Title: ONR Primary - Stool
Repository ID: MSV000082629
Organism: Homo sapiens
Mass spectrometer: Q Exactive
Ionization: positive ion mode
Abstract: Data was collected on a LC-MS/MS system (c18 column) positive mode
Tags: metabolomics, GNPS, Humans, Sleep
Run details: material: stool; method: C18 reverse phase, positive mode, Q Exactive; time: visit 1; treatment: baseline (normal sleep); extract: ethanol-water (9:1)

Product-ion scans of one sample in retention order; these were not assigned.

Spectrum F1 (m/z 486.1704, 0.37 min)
idx;m/z;I(rel) %
1;76.896;3
2;108.953;2
3;133.998;29
4;357.151;4
5;375.161;6
6;412.137;3
7;468.158;12
8;486.171;100

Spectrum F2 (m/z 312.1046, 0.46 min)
idx;m/z;I(rel) %
1;70.066;7
2;84.081;8
3;164.107;4
4;174.961;4
5;186.124;9
6;186.141;4
7;220.059;8
8;294.134;8
9;312.107;100

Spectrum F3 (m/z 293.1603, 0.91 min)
idx;m/z;I(rel) %
1;70.065;100
2;112.087;53
3;204.229;2
4;293.160;31

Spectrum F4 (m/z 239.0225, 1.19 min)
idx;m/z;I(rel) %
1;67.879;3
2;84.960;5
3;147.964;4
4;221.013;17
5;239.022;100

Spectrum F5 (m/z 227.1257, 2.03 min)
idx;m/z;I(rel) %
1;56.965;8
2;167.807;6
3;173.214;8
4;227.125;100

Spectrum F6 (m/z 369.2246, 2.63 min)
idx;m/z;I(rel) %
1;70.065;2
2;239.150;3
3;349.081;3
4;351.215;6
5;369.225;100

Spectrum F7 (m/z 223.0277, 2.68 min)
idx;m/z;I(rel) %
1;56.965;7
2;62.023;1
3;205.017;22
4;223.028;100

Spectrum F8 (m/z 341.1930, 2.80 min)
idx;m/z;I(rel) %
1;54.023;5
2;70.953;6
3;81.998;7
4;84.081;9
5;101.139;6
6;112.087;11
7;323.146;14
8;341.194;100

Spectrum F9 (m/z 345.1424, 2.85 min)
idx;m/z;I(rel) %
1;86.096;6
2;182.052;8
3;204.063;46
4;238.038;7
5;345.142;100

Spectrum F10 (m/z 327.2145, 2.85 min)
idx;m/z;I(rel) %
1;133.085;4
2;178.199;4
3;181.050;18
4;327.214;100

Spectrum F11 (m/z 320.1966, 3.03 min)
idx;m/z;I(rel) %
1;102.035;7
2;177.103;15
3;195.113;100
4;196.097;8
5;320.195;59

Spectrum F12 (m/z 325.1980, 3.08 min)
idx;m/z;I(rel) %
1;57.023;3
2;81.033;4
3;124.076;5
4;130.099;3
5;157.189;4
6;181.049;4
7;195.207;4
8;325.199;100

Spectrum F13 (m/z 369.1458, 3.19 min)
idx;m/z;I(rel) %
1;210.112;2
2;239.082;14
3;295.072;5
4;315.087;2
5;351.135;5
6;351.178;1
7;369.146;100

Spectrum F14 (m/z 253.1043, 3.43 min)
idx;m/z;I(rel) %
1;126.080;5
2;135.902;7
3;207.149;7
4;253.105;100

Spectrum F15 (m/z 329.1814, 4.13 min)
idx;m/z;I(rel) %
1;55.018;84
2;81.070;44
3;104.906;51
4;144.138;100
5;145.100;48
6;231.064;47

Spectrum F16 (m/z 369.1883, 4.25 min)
idx;m/z;I(rel) %
1;55.055;6
2;69.070;7
3;95.086;6
4;105.071;6
5;121.101;5
6;124.076;5
7;147.116;6
8;298.345;5
9;350.766;5
10;369.188;100

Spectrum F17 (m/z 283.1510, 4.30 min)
idx;m/z;I(rel) %
1;95.085;2
2;97.064;2
3;109.101;2
4;121.101;2
5;130.117;2
6;134.068;2
7;147.117;2
8;283.151;100

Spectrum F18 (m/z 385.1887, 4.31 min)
idx;m/z;I(rel) %
1;57.085;6
2;67.055;8
3;95.085;12
4;125.096;10
5;129.090;8
6;147.116;8
7;159.118;8
8;171.901;7
9;363.829;7
10;385.186;100

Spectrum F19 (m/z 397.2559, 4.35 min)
idx;m/z;I(rel) %
1;54.973;3
2;109.101;3
3;166.086;4
4;397.258;100

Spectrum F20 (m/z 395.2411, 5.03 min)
idx;m/z;I(rel) %
1;69.070;10
2;81.070;7
3;95.086;9
4;101.058;7
5;121.101;7
6;159.117;8
7;173.133;12
8;271.121;9
9;362.737;7
10;395.245;100

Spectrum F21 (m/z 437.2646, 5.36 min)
idx;m/z;I(rel) %
1;64.088;1
2;81.070;3
3;94.876;2
4;95.085;2
5;109.101;3
6;121.101;2
7;145.102;2
8;214.090;2
9;437.263;100

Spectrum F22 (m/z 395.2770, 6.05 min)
idx;m/z;I(rel) %
1;58.935;72
2;67.901;70
3;81.070;97
4;95.085;100
5;159.117;80
6;189.167;93

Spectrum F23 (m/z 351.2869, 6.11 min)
idx;m/z;I(rel) %
1;67.055;6
2;69.070;4
3;71.086;7
4;81.070;6
5;95.085;5
6;107.086;5
7;121.101;5
8;151.113;5
9;277.216;6
10;351.287;100

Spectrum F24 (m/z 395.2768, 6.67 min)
idx;m/z;I(rel) %
1;57.070;5
2;85.980;5
3;105.070;6
4;109.101;9
5;125.097;5
6;147.117;7
7;159.117;6
8;292.227;6
9;395.278;100

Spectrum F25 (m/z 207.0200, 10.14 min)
idx;m/z;I(rel) %
1;115.964;100
2;133.975;34
3;165.991;10
4;184.001;13

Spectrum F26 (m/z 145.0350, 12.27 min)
idx;m/z;I(rel) %
1;62.929;12
2;84.960;21
3;97.008;8
4;102.970;5
5;103.956;5
6;118.967;3
7;121.966;63
8;122.019;100
9;126.956;2
10;140.030;3
